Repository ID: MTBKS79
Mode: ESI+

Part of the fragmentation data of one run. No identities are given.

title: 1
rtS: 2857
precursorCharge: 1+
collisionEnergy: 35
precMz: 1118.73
data:
  1091.72: 100
  1090.73: 51
  910.33: 26
  920.45: 24
  1101.68: 22
  1089.64: 19
  600.39: 18
  877.37: 18
  1008.63: 18
  948.96: 16

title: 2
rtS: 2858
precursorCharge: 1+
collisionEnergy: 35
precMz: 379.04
data:
  311.00: 100
  309.98: 33

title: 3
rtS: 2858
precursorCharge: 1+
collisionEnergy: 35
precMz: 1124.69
data:
  1066.64: 100
  1065.69: 78
  1106.62: 28
  1105.62: 16
  995.55: 6
  994.64: 6
  1038.68: 5
  1096.60: 4

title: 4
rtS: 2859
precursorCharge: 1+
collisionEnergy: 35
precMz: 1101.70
data:
  665.35: 100
  647.30: 35
  1083.59: 34
  485.26: 21
  1043.36: 16
  607.36: 10
  486.28: 9
  339.07: 8
  970.49: 8
  891.34: 8

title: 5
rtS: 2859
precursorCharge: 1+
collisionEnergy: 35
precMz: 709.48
data:
  597.44: 100
  611.36: 6
  691.31: 5

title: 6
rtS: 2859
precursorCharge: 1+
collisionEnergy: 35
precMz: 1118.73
data:
  1091.55: 100
  1008.66: 47
  962.68: 26
  879.08: 22
  1031.95: 22
  946.75: 21
  1075.39: 19
  694.67: 17
  920.44: 16
  916.10: 15

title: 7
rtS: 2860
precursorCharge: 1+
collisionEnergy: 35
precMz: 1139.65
data:
  1081.53: 100
  1121.63: 37
  1010.57: 3

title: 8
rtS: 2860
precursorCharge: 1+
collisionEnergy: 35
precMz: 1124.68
data:
  1066.64: 100
  1065.67: 89
  1106.66: 26
  1105.65: 21
  994.57: 7
  995.60: 7
  1038.65: 4
  1095.65: 4
  1096.80: 4

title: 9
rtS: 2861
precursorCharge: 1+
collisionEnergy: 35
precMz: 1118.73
data:
  1075.48: 100
  1091.80: 94
  1008.62: 78
  962.64: 49
  1069.40: 36
  940.51: 28
  722.61: 27
  910.46: 26
  948.78: 22
  590.31: 22

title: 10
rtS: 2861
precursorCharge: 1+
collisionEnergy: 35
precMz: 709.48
data:
  597.56: 100
  611.42: 12
  691.54: 11
  592.37: 7
  453.41: 6
  579.56: 5
  614.65: 5
  541.36: 5
  353.32: 4
  596.34: 4

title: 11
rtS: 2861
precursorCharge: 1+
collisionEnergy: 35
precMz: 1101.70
data:
  665.22: 100
  1083.56: 36
  647.30: 34
  485.31: 28
  1043.58: 15
  607.35: 11
  486.21: 8
  970.51: 8
  891.48: 7
  504.44: 7

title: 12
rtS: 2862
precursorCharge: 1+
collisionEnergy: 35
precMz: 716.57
data:
  573.50: 100
  554.50: 82
  317.40: 61
  375.02: 60
  604.47: 60
  347.95: 51
  698.44: 45
  569.67: 42
  448.56: 40
  433.24: 38

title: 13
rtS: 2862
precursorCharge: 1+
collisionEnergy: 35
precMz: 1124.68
data:
  1065.69: 100
  1066.61: 97
  1106.67: 25
  1105.65: 22
  995.65: 8
  994.49: 7
  1096.69: 4
  1095.65: 4
  1038.62: 4

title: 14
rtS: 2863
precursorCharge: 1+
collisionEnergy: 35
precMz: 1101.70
data:
  665.30: 100
  1083.55: 32
  647.32: 31
  1043.45: 20
  485.28: 18
  607.30: 11
  486.27: 9
  970.51: 8
  891.46: 6
  892.33: 6

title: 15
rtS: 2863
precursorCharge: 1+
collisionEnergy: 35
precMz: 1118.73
data:
  1091.69: 100
  877.41: 64
  1101.45: 41
  895.53: 39
  930.61: 39
  655.16: 39
  962.59: 36
  799.69: 34
  1008.57: 29
  1007.76: 29

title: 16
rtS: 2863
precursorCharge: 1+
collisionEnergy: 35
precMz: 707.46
data:
  597.43: 100
  596.50: 25
  579.68: 8
  611.37: 7
  620.42: 7
  691.52: 6
  404.69: 5
  435.26: 5
  615.14: 5
  690.64: 5

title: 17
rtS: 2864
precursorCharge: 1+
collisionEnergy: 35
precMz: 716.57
data:
  573.12: 100
  604.74: 74
  618.55: 64
  698.78: 51
  573.78: 32
  640.21: 26
  680.12: 25
  670.39: 21
  674.87: 19
  469.59: 18

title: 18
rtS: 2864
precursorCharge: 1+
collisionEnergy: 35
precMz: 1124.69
data:
  1066.63: 100
  1065.66: 51
  1106.61: 26
  1105.65: 10
  995.57: 8
  994.50: 5
  1096.70: 4
  1038.56: 3

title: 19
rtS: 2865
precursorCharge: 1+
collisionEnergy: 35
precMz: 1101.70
data:
  665.25: 100
  647.36: 32
  1083.70: 27
  485.23: 25
  1043.47: 15
  607.29: 11
  891.44: 10
  486.13: 8
  970.55: 7
  892.53: 6

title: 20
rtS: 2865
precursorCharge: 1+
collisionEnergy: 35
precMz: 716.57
data:
  573.44: 100
  461.40: 47
  216.47: 37
  560.59: 32
  602.56: 26
  618.62: 22
  536.60: 21
  317.55: 21
  598.63: 19
  465.50: 17

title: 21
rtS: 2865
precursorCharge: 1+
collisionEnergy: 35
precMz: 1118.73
data:
  1091.63: 100
  1008.21: 43
  1073.76: 21
  962.71: 20
  736.53: 14
  862.02: 12
  1089.74: 11
  781.48: 10
  799.28: 10
  722.68: 10

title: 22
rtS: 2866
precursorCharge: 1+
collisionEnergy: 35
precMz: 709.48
data:
  597.56: 100
  596.46: 12
  638.32: 9
  611.45: 8
  691.61: 6
  510.08: 5
  595.62: 4
  482.26: 3

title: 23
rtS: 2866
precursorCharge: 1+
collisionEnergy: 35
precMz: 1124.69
data:
  1066.63: 100
  1065.65: 43
  1106.64: 25
  1105.76: 11
  995.57: 7
  994.55: 4
  1096.64: 4
  1038.60: 3

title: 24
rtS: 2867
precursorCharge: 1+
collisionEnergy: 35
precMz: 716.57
data:
  573.37: 100
  554.51: 72
  604.51: 42
  680.73: 41
  618.26: 34
  459.10: 25
  659.80: 23
  487.61: 22
  589.15: 17
  698.10: 16

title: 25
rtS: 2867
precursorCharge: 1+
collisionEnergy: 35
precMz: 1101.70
data:
  665.29: 100
  1083.63: 35
  647.34: 35
  485.28: 21
  1043.55: 13
  891.49: 11
  607.28: 11
  486.24: 8
  339.25: 6
  970.55: 6

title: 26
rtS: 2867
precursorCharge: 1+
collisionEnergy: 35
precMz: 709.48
data:
  597.58: 100
  596.44: 27
  611.44: 13
  593.20: 9
  691.63: 8
  429.20: 8
  510.36: 4
  299.21: 4
  448.42: 4
  521.59: 3

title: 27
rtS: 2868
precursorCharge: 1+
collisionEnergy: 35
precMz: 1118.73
data:
  1091.61: 100
  1090.33: 56
  833.53: 44
  1008.12: 43
  910.57: 40
  1008.90: 39
  828.19: 27
  962.54: 26
  948.63: 25
  736.12: 22

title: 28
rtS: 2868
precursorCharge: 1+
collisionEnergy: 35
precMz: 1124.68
data:
  1066.63: 100
  1065.70: 82
  1106.63: 27
  1105.62: 20
  995.59: 7
  994.55: 6
  1038.70: 4
  1096.73: 4
  1095.71: 3

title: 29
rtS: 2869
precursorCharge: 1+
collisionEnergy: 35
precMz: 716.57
data:
  573.46: 100
  618.42: 52
  554.28: 52
  491.32: 50
  555.06: 42
  503.08: 32
  485.25: 31
  604.41: 21
  325.00: 21
  649.37: 20

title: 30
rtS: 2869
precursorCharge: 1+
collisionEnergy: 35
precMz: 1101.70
data:
  665.34: 100
  647.24: 34
  1083.59: 26
  485.28: 24
  1043.38: 15
  892.48: 10
  607.32: 10
  664.68: 10
  486.20: 8
  970.44: 7
